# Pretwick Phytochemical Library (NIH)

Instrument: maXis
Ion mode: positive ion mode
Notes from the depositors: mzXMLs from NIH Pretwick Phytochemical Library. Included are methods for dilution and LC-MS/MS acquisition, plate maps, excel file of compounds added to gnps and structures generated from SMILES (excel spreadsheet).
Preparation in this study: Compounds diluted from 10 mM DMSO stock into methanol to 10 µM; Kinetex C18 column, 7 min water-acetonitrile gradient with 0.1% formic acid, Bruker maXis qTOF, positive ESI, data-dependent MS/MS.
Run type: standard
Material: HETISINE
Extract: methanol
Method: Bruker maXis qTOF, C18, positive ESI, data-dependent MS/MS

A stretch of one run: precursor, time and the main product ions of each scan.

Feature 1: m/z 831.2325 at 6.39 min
251.1332 6
317.1110 29
318.1193 5
323.1073 4
331.0113 4
460.8288 5
461.1707 4
537.3914 100
538.4006 37
539.3904 12

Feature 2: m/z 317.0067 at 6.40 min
144.9541 36
188.0467 39
209.0906 100
233.0819 31
235.0032 76
239.8147 63
254.0974 43
257.0181 64
268.9465 46
290.1500 55

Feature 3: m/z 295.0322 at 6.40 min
191.0852 54
206.1082 59
219.0783 52
220.0865 47
249.1264 100
251.0713 44
252.0770 84
262.0978 60
266.0948 53
277.1212 81

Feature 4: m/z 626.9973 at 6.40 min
152.9941 24
288.2039 28
288.9816 31
317.1255 33
331.2301 26
333.0863 100
334.0843 37
335.2180 25
371.1590 38
606.3712 25

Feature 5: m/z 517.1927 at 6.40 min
104.9979 54
106.9833 54
115.0207 100
133.0345 68
143.0201 70
223.7486 58
343.1500 66
350.1870 54
365.1406 55
454.8204 53

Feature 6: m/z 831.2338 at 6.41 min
237.9444 4
317.1130 27
318.1151 5
537.3923 100
537.4518 9
538.1158 4
538.3973 30
539.3929 7
540.3981 5
693.4980 4

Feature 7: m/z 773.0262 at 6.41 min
226.0050 20
282.9471 24
317.1155 100
317.8947 21
318.1166 45
462.1546 26
468.2287 21
479.1726 23
481.3195 21
582.1293 23

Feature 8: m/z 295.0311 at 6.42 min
178.0744 39
191.0849 60
206.1073 100
207.1158 38
221.1284 39
235.0728 46
249.1279 72
251.0661 47
266.0908 48
280.1049 59

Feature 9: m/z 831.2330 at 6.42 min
317.1147 33
318.1211 6
383.7877 4
385.1770 4
516.9316 5
537.2507 4
537.3941 100
538.3992 49
539.3938 14
540.4011 4

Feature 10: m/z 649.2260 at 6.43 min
186.0922 64
339.1541 100
343.1205 64
358.2328 54
359.2582 59
428.2337 57
460.7223 63
560.4700 77
601.3971 57
640.3420 81

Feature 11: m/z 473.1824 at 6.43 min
130.0397 59
134.9952 69
151.0750 81
223.0971 57
339.1504 84
346.6762 69
349.1710 57
349.2268 83
379.1579 67
393.3050 100

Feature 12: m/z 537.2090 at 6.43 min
185.0376 96
204.0532 80
210.9683 85
250.1723 93
301.1415 83
310.1428 87
369.1984 89
371.1782 74
467.1828 83
519.2828 100
